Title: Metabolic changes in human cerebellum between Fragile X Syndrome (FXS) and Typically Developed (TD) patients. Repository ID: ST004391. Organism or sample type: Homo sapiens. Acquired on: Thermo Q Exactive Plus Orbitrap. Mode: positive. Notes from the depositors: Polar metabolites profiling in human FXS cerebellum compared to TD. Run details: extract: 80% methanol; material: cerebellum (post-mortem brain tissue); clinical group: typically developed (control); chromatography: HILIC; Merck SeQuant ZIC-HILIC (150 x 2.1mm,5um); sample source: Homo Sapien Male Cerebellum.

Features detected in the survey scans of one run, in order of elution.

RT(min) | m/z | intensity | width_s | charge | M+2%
8.57 | 156.007 | 3.4e4 | 12 | - | -
8.57 | 136.087 | 2.8e4 | 12 | - | -
8.57 | 680.479 | 2.7e4 | 16 | - | -
8.57 | 141.091 | 1.8e4 | 10 | - | -
8.60 | 105.068 | 1.1e5 | 10 | - | -
8.60 | 150.014 | 1.0e5 | 9 | - | -
8.60 | 212.084 | 6.9e4 | 15 | - | -
8.60 | 364.010 | 6.4e4 | 10 | - | -
8.60 | 82.066 | 4.7e4 | 16 | - | -
8.60 | 307.948 | 3.7e4 | 13 | - | -
8.62 | 352.055 | 8.1e4 | 9 | - | -
8.62 | 228.027 | 8.0e4 | 15 | - | -
8.62 | 104.060 | 5.9e4 | 10 | - | -
8.62 | 331.004 | 5.3e4 | 9 | - | -
8.62 | 136.112 | 2.9e4 | 10 | - | -
8.62 | 208.133 | 2.8e4 | 16 | - | -
8.62 | 97.040 | 2.7e4 | 13 | - | -
8.65 | 227.114 | 1.5e5 | 12 | - | -
8.65 | 207.998 | 7.3e4 | 12 | - | -
8.65 | 172.986 | 6.7e4 | 13 | - | -
8.65 | 128.996 | 5.3e4 | 13 | - | -
8.65 | 125.107 | 3.4e4 | 13 | - | -
8.65 | 164.136 | 3.1e4 | 13 | - | -
8.65 | 307.043 | 2.6e4 | 6 | - | -
8.67 | 364.121 | 1.4e5 | 20 | - | -
8.67 | 216.008 | 9.8e4 | 13 | - | -
8.67 | 309.022 | 9.2e4 | 10 | - | -
8.67 | 708.514 | 8.3e4 | 10 | - | -
8.67 | 205.118 | 5.2e4 | 10 | - | -
8.67 | 170.022 | 4.8e4 | 15 | - | -
8.67 | 179.049 | 4.0e4 | 10 | - | -
8.67 | 112.018 | 3.7e4 | 25 | - | -
8.67 | 266.988 | 3.3e4 | 10 | - | -
8.67 | 399.250 | 3.3e4 | 74 | - | -
8.67 | 216.123 | 3.1e4 | 22 | - | -
8.69 | 373.015 | 1.4e5 | 13 | - | -
8.69 | 263.074 | 1.0e5 | 14 | - | -
8.69 | 279.012 | 7.8e4 | 12 | - | -
8.69 | 519.179 | 5.5e4 | 7 | - | -
8.69 | 279.048 | 5.5e4 | 9 | - | -
8.69 | 545.129 | 4.8e4 | 6 | - | -
8.69 | 225.196 | 4.1e4 | 82 | - | -
8.69 | 239.106 | 3.5e4 | 16 | - | -
8.69 | 191.970 | 3.3e4 | 13 | - | -
8.72 | 427.151 | 1.5e5 | 10 | - | -
8.72 | 353.028 | 1.4e5 | 13 | - | -
8.72 | 260.027 | 1.4e5 | 12 | - | -
8.72 | 148.053 | 1.3e5 | 13 | - | -
8.72 | 195.003 | 1.2e5 | 12 | - | -
8.72 | 449.132 | 1.1e5 | 12 | - | -
8.72 | 419.036 | 1.0e5 | 12 | - | -
8.72 | 212.105 | 8.5e4 | 12 | - | -
8.72 | 130.055 | 8.2e4 | 9 | - | -
8.72 | 212.084 | 8.0e4 | 28 | - | -
8.72 | 375.010 | 6.9e4 | 10 | - | -
8.72 | 342.139 | 6.8e4 | 54 | - | -
8.72 | 212.064 | 6.3e4 | 10 | - | -
8.72 | 445.164 | 5.9e4 | 31 | - | -
8.72 | 403.132 | 5.6e4 | 17 | - | -
8.72 | 173.021 | 5.6e4 | 7 | - | -
8.72 | 215.094 | 4.9e4 | 39 | - | -
8.72 | 111.044 | 4.6e4 | 60 | - | -
8.72 | 202.996 | 4.5e4 | 10 | - | -
8.72 | 255.155 | 4.3e4 | 19 | - | -
8.72 | 190.082 | 3.8e4 | 6 | - | -
8.72 | 523.146 | 3.7e4 | 7 | - | -
8.72 | 155.118 | 3.7e4 | 25 | - | -
8.72 | 117.066 | 3.0e4 | 23 | - | -
8.72 | 94.066 | 3.0e4 | 29 | - | -
8.74 | 431.119 | 1.5e5 | 9 | - | -
8.74 | 201.017 | 1.4e5 | 13 | - | -
8.74 | 453.101 | 1.1e5 | 7 | - | -
8.74 | 170.042 | 9.0e4 | 13 | - | -
8.74 | 380.095 | 8.9e4 | 19 | - | -
8.74 | 186.016 | 6.8e4 | 10 | - | -
8.74 | 261.108 | 6.2e4 | 9 | - | -
8.74 | 246.004 | 6.2e4 | 13 | - | -
8.74 | 203.012 | 6.1e4 | 12 | - | -
8.74 | 441.017 | 6.0e4 | 12 | - | -
8.74 | 532.439 | 5.8e4 | 22 | - | -
8.74 | 329.149 | 5.0e4 | 9 | - | -
8.74 | 568.184 | 4.7e4 | 14 | - | -
8.74 | 150.076 | 4.4e4 | 13 | - | -
8.74 | 159.990 | 4.3e4 | 29 | - | -
8.74 | 758.220 | 3.9e4 | 70 | - | -
8.74 | 461.138 | 3.5e4 | 14 | - | -
8.74 | 359.148 | 3.4e4 | 14 | - | -
8.77 | 89.108 | 1.7e5 | 60 | - | -
8.77 | 292.058 | 1.4e5 | 10 | - | -
8.77 | 421.111 | 8.9e4 | 9 | - | -
8.77 | 85.029 | 8.2e4 | 12 | - | -
8.77 | 98.985 | 8.1e4 | 14 | - | -
8.77 | 421.031 | 7.5e4 | 9 | - | -
8.77 | 131.047 | 4.8e4 | 12 | - | -
8.77 | 176.092 | 4.1e4 | 30 | - | -
8.77 | 224.027 | 4.0e4 | 7 | - | -
8.77 | 352.030 | 3.8e4 | 10 | - | -
8.77 | 166.086 | 3.3e4 | 32 | - | -
8.79 | 399.129 | 1.3e5 | 10 | - | -
8.79 | 221.113 | 1.1e5 | 13 | - | -
8.79 | 131.034 | 1.1e5 | 12 | - | -
8.79 | 401.010 | 1.1e5 | 10 | - | -
8.79 | 125.000 | 8.2e4 | 13 | - | -
8.79 | 286.033 | 5.5e4 | 13 | - | -
8.79 | 124.087 | 4.8e4 | 6 | - | -
8.79 | 435.075 | 4.6e4 | 6 | - | -
8.79 | 381.023 | 3.6e4 | 7 | - | -
8.81 | 185.071 | 9.5e4 | 12 | - | -
8.81 | 115.087 | 7.4e4 | 22 | - | -
8.81 | 387.045 | 6.8e4 | 9 | - | -
8.81 | 229.012 | 6.4e4 | 14 | - | -
8.81 | 114.055 | 5.2e4 | 19 | - | -
8.84 | 276.166 | 1.1e5 | 13 | - | -
8.84 | 379.028 | 1.0e5 | 12 | - | -
8.84 | 133.097 | 5.4e4 | 20 | - | -
8.84 | 395.067 | 5.3e4 | 9 | - | -
8.84 | 283.998 | 4.8e4 | 9 | - | -
8.84 | 403.085 | 4.6e4 | 9 | - | -
8.84 | 365.207 | 4.4e4 | 148 | - | -
8.84 | 302.134 | 3.8e4 | 9 | - | -
8.84 | 200.128 | 3.5e4 | 39 | - | -
8.84 | 143.082 | 3.3e4 | 67 | - | -
8.84 | 164.136 | 2.4e4 | 32 | - | -
8.86 | 86.097 | 8.9e4 | 29 | - | -
8.86 | 339.013 | 7.4e4 | 9 | - | -
8.86 | 305.980 | 6.9e4 | 10 | - | -
8.86 | 230.009 | 3.8e4 | 10 | - | -
8.86 | 177.100 | 3.2e4 | 9 | - | -
8.89 | 162.076 | 1.6e5 | 12 | - | -
8.89 | 235.993 | 1.4e5 | 16 | - | -
8.89 | 358.999 | 8.5e4 | 9 | - | -
8.89 | 367.008 | 6.6e4 | 9 | - | -
8.89 | 93.045 | 4.3e4 | 15 | - | -
8.89 | 629.136 | 4.3e4 | 7 | - | -
8.89 | 424.195 | 4.1e4 | 9 | - | -
8.89 | 368.425 | 2.7e4 | 45 | - | -
8.89 | 93.041 | 2.3e4 | 19 | - | -
8.89 | 98.060 | 2.1e4 | 9 | - | -
8.91 | 116.034 | 1.1e5 | 16 | - | -
8.91 | 274.013 | 1.0e5 | 15 | - | -
8.91 | 386.994 | 1.0e5 | 10 | - | -
8.91 | 560.470 | 5.6e4 | 67 | - | -
8.91 | 144.066 | 5.1e4 | 12 | - | -
8.91 | 204.087 | 4.4e4 | 12 | - | -
8.91 | 388.989 | 4.1e4 | 19 | - | -
8.91 | 185.012 | 3.9e4 | 13 | - | -
8.91 | 130.123 | 3.9e4 | 213 | - | -
8.91 | 274.274 | 3.8e4 | 64 | - | -
8.94 | 560.079 | 1.2e5 | 15 | - | -
8.94 | 224.103 | 1.0e5 | 13 | - | -
8.94 | 242.126 | 1.0e5 | 13 | - | -
8.94 | 74.024 | 5.9e4 | 12 | - | -
8.94 | 373.030 | 5.4e4 | 12 | - | -
8.94 | 124.087 | 3.9e4 | 13 | - | -
8.94 | 99.056 | 3.7e4 | 82 | - | -
8.94 | 200.201 | 3.2e4 | 18 | - | -
8.94 | 190.994 | 3.0e4 | 6 | - | -
8.94 | 181.122 | 2.8e4 | 44 | - | -
8.94 | 117.066 | 2.0e4 | 19 | - | -
8.94 | 140.126 | 1.9e4 | 18 | - | -
8.96 | 344.984 | 1.2e5 | 9 | - | -
8.96 | 285.119 | 8.2e4 | 17 | - | -
8.96 | 182.022 | 7.5e4 | 17 | - | -
8.96 | 324.997 | 7.1e4 | 10 | - | -
8.96 | 140.996 | 5.9e4 | 16 | - | -
8.96 | 346.979 | 4.9e4 | 7 | - | -
8.96 | 167.107 | 4.2e4 | 28 | - | -
8.96 | 156.083 | 3.9e4 | 7 | - | -
8.96 | 709.515 | 2.6e4 | 20 | - | -
8.96 | 375.025 | 2.4e4 | 7 | - | -
8.98 | 231.989 | 1.1e5 | 13 | - | -
8.98 | 157.074 | 6.8e4 | 19 | - | -
8.98 | 227.010 | 6.3e4 | 12 | - | -
8.98 | 212.085 | 5.9e4 | 35 | - | -
8.98 | 305.182 | 5.8e4 | 10 | - | -
8.98 | 193.983 | 5.0e4 | 12 | - | -
8.98 | 234.984 | 4.1e4 | 17 | - | -
8.98 | 430.086 | 4.1e4 | 10 | - | -
8.98 | 336.140 | 3.6e4 | 9 | - | -
8.98 | 167.154 | 3.2e4 | 16 | - | -
8.98 | 401.052 | 3.0e4 | 7 | - | -
8.98 | 561.474 | 2.5e4 | 7 | - | -
8.98 | 87.056 | 2.4e4 | 10 | - | -
8.98 | 253.970 | 2.2e4 | 9 | - | -
9.01 | 248.160 | 7.2e4 | 15 | - | -
9.01 | 279.085 | 6.8e4 | 13 | - | -
9.01 | 181.014 | 5.5e4 | 66 | - | -
9.01 | 268.947 | 4.6e4 | 10 | - | -
9.01 | 561.081 | 2.6e4 | 7 | - | -
9.01 | 136.112 | 2.1e4 | 20 | - | -
9.01 | 274.069 | 2.1e4 | 6 | - | -
9.03 | 178.009 | 1.4e5 | 12 | - | -
9.03 | 219.098 | 1.1e5 | 13 | - | -
9.03 | 201.087 | 4.2e4 | 13 | - | -
9.06 | 252.973 | 1.5e5 | 13 | - | -
9.06 | 254.968 | 5.0e4 | 13 | - | -
9.06 | 184.181 | 3.5e4 | 51 | - | -
9.06 | 91.095 | 3.1e4 | 47 | - | -
9.06 | 353.207 | 2.9e4 | 29 | - | -
9.06 | 199.991 | 2.7e4 | 7 | - | -
